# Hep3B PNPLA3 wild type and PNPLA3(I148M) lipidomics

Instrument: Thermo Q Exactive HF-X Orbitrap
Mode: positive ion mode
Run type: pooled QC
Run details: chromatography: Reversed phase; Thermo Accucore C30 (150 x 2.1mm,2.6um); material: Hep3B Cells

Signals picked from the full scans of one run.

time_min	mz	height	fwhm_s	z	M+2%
21.60	302.7940	8.8e5	6	-	-
21.60	672.5259	7.7e5	24	-	-
21.60	234.0969	6.4e5	5	-	-
21.62	665.6546	4.0e6	62	-	-
21.62	226.7075	1.4e6	6	-	-
21.62	226.7142	1.4e6	5	-	-
21.62	384.3253	1.0e6	33	-	-
21.62	906.3593	9.3e5	4	-	-
21.63	948.8917	5.6e6	6	1	17
21.63	1800.6176	2.2e6	4	1	89
21.63	1018.9755	1.4e6	4	-	-
21.63	644.4933	1.1e6	6	-	-
21.63	504.0397	1.1e6	6	-	-
21.63	496.4206	1.0e6	207	-	-
21.63	1023.9143	8.9e5	7	-	-
21.63	350.3259	6.0e5	5	-	-
21.65	927.7760	6.8e6	6	1	26
21.65	746.6567	3.5e6	13	1	-
21.65	914.8799	3.4e6	7	1	-
21.65	898.9256	3.2e6	4	-	-
21.65	899.9112	2.2e6	5	-	-
21.66	1036.9244	6.2e6	5	1	29
21.66	901.7621	5.8e6	5	1	-
21.66	922.8734	5.2e6	5	1	-
21.66	759.6724	2.5e6	209	-	-
21.66	274.2736	2.2e6	32	-	-
21.66	438.3783	1.1e6	13	-	-
21.66	663.6389	8.9e5	6	-	-
21.66	1000.9080	7.4e5	7	-	-
21.68	1538.4755	7.8e6	3	1	-
21.68	551.5031	4.7e6	5	1	-
21.68	313.3211	1.9e6	229	-	-
21.68	540.4471	1.2e6	206	-	-
21.68	739.7029	1.2e6	19	-	-
21.68	313.1429	8.0e5	4	-	-
21.68	256.2631	7.2e5	6	-	-
21.68	394.3521	7.2e5	5	-	-
21.69	758.6804	3.4e6	5	-	-
21.69	1338.2733	3.3e6	4	1	-
21.69	383.3669	3.0e6	5	-	-
21.69	680.6334	2.5e6	5	-	-
21.69	663.6080	1.8e6	6	-	-
21.71	1990.9680	6.9e6	4	1	75
21.71	1316.2960	3.9e6	4	1	-
21.71	1301.2637	3.0e6	4	-	-
21.71	1331.2249	2.8e6	5	1	-
21.71	1352.2940	1.6e6	8	-	-
21.72	674.6706	4.9e6	5	-	-
21.72	371.4332	4.8e6	6	-	-
21.72	367.2862	4.8e6	6	-	-
21.72	368.2804	1.4e6	5	-	-
21.72	231.2105	1.2e6	7	-	-
21.72	658.6497	1.2e6	4	-	-
21.72	723.5107	1.1e6	18	-	-
21.74	229.1948	7.6e6	6	1	-
21.74	247.2417	7.4e6	6	1	-
21.74	203.1793	6.3e6	6	-	-
21.74	201.1636	5.2e6	6	1	-
21.74	261.2573	4.3e6	6	1	-
21.74	651.6066	3.2e6	5	1	-
21.74	245.2260	2.8e6	6	-	-
21.74	255.2104	2.7e6	7	-	-
21.74	299.2730	2.5e6	6	-	-
21.74	205.1949	2.5e6	7	-	-
21.74	219.7603	2.2e6	4	-	-
21.74	327.3041	2.2e6	6	-	-
21.74	386.3774	2.1e6	4	-	-
21.74	235.2418	1.8e6	6	-	-
21.74	207.2104	1.8e6	6	-	-
21.74	737.6951	1.6e6	6	-	-
21.74	219.6491	1.5e6	4	-	-
21.74	219.8722	1.4e6	4	-	-
21.74	219.7664	1.2e6	4	-	-
21.74	1354.3013	1.0e6	7	-	-
21.74	328.3074	9.6e5	4	-	-
21.74	681.4828	9.5e5	22	-	-
21.74	725.6087	8.2e5	33	-	-
21.75	273.2573	7.2e6	6	1	-
21.75	233.2262	7.1e6	6	1	-
21.75	219.2106	6.0e6	6	1	-
21.75	313.2884	5.2e6	5	1	-
21.75	217.1949	4.2e6	6	1	29
21.75	285.2571	2.9e6	5	-	-
21.75	221.2261	2.4e6	7	-	-
21.75	271.2417	1.6e6	6	-	-
21.75	302.7898	1.2e6	20	-	-
21.75	249.2573	1.1e6	6	-	-
21.75	330.0540	1.1e6	4	-	-
21.77	673.5885	3.3e6	6	1	-
21.77	218.9776	2.9e6	5	-	-
21.77	219.0892	2.1e6	5	-	-
21.77	218.8662	1.9e6	5	3	-
21.77	241.1948	1.3e6	5	-	-
21.77	724.6598	1.3e6	6	-	-
21.77	1005.8571	1.3e6	19	-	-
21.77	218.9842	1.2e6	4	-	-
21.77	1305.3440	9.8e5	5	-	-
21.78	1324.1804	4.4e6	6	1	-
21.80	1997.8611	1.3e6	4	-	-
21.81	1062.9418	6.0e6	4	1	28
21.81	663.4532	4.4e6	40	1	12
21.81	1334.2509	2.6e6	4	-	-
21.81	998.9094	2.5e6	4	-	-
21.81	1278.1989	1.2e6	4	-	-
21.81	925.8185	1.2e6	4	-	-
21.81	689.5626	9.4e5	4	-	-
21.81	663.6394	8.0e5	7	-	-
21.81	877.8038	6.9e5	6	-	-
21.81	246.1009	6.6e5	5	-	-
21.81	615.4867	6.0e5	6	-	-
21.83	1300.2613	5.3e6	4	1	-
21.83	1276.1910	2.7e6	4	-	-
21.83	1027.9108	9.2e5	14	-	-
21.83	1398.2855	8.7e5	4	-	-
21.83	903.8198	8.0e5	81	-	-
21.83	527.4342	6.3e5	7	-	-
21.84	1036.9247	6.0e6	9	1	-
21.84	1925.8563	2.3e6	4	-	-
21.84	707.6051	1.1e6	7	-	-
21.86	1931.8184	7.0e6	4	1	98
21.86	1896.7479	4.4e6	4	1	95
21.86	1272.1539	3.4e6	5	1	49
21.86	210.3059	3.4e6	4	-	-
21.86	210.4173	2.4e6	4	-	-
21.86	993.9355	2.3e6	4	1	-
21.86	210.1944	2.3e6	4	3	-
21.86	210.3123	1.6e6	4	-	-
21.86	210.4236	1.1e6	4	-	-
21.86	210.2006	9.7e5	4	-	-
21.86	865.8406	9.6e5	6	-	-
21.86	684.6585	9.3e5	6	-	-
21.86	724.5146	6.6e5	7	-	-
21.87	1034.9109	4.2e6	6	1	-
21.87	301.2885	3.3e6	5	-	-
21.87	1290.2093	1.7e6	4	1	51
21.87	1995.8530	1.1e6	4	-	-
21.87	1033.9692	9.9e5	4	-	-
21.87	369.2920	9.6e5	5	-	-
21.87	256.2633	9.1e5	157	-	-
21.87	767.6085	8.7e5	4	-	-
21.87	672.5253	8.3e5	192	-	-
21.87	739.5723	6.4e5	6	-	-
21.89	751.6358	3.7e6	4	1	-
21.89	729.6570	2.7e6	10	1	-
21.89	680.4798	1.9e6	16	-	-
21.89	701.6546	6.4e5	6	-	-
21.90	1008.8955	3.5e6	5	1	-
21.90	1475.3287	2.5e6	4	-	-
21.90	864.8380	1.3e6	8	-	-
21.90	838.8212	1.2e6	4	-	-
21.90	1613.5037	1.1e6	6	-	-
21.90	1907.8042	7.6e5	4	-	-
21.91	1007.8399	6.1e6	5	1	33
21.91	603.5341	4.9e6	5	1	-
21.91	1955.7890	4.8e6	4	1	104
21.91	1028.9591	3.7e6	5	1	-
21.91	988.0344	2.8e6	4	-	-
21.91	987.8188	2.3e6	5	-	-
21.91	1715.5575	2.0e6	4	1	-
21.91	1027.9369	1.6e6	4	-	-
21.91	659.5979	1.3e6	6	-	-
21.91	1281.2173	1.2e6	5	1	-
21.91	246.7302	1.0e6	5	-	-
21.93	1042.9352	7.8e6	5	1	41
21.93	996.0376	3.2e6	4	-	-
21.93	977.9066	3.2e6	3	1	-
21.93	997.0543	2.0e6	4	-	-
21.93	246.7227	1.5e6	5	-	-
21.93	246.9738	9.0e5	5	-	-
21.93	1076.9747	6.7e5	5	-	-
21.93	290.2688	6.6e5	192	-	-
21.95	1929.7721	7.7e6	5	1	85
21.95	577.5184	5.6e6	5	1	-
21.95	952.2436	2.7e6	5	1	-
21.95	969.6648	2.4e6	5	1	-
21.95	961.9905	2.2e6	5	-	-
21.95	719.6490	1.5e6	187	-	-
21.95	717.6132	1.0e6	20	-	-
21.95	1006.8590	8.6e5	16	-	-
21.95	403.2325	8.1e5	15	-	-
21.95	240.4768	7.7e5	5	-	-
21.95	240.2261	7.5e5	7	-	-
21.95	1025.9238	6.7e5	8	-	-
21.95	686.6554	6.2e5	30	-	-
21.95	971.6953	6.0e5	5	-	-
21.96	1903.7575	6.5e6	5	1	91
21.96	981.8234	5.1e6	5	1	30
21.96	962.0134	2.8e6	5	-	-
21.96	1335.2651	1.6e6	6	1	48
21.96	240.2189	1.0e6	5	-	-
21.96	240.4702	6.7e5	6	-	-
21.96	961.4324	6.7e5	5	-	-
21.98	1295.2334	3.9e6	4	1	37
21.98	1877.7404	2.8e6	5	1	102
21.98	551.5031	2.7e6	4	1	-
21.98	371.3676	1.6e6	4	-	-
21.98	1311.2586	1.4e6	4	-	-
21.99	1321.2497	4.6e6	5	1	59
21.99	1599.4954	1.4e6	5	1	-
21.99	633.5812	1.4e6	7	1	-
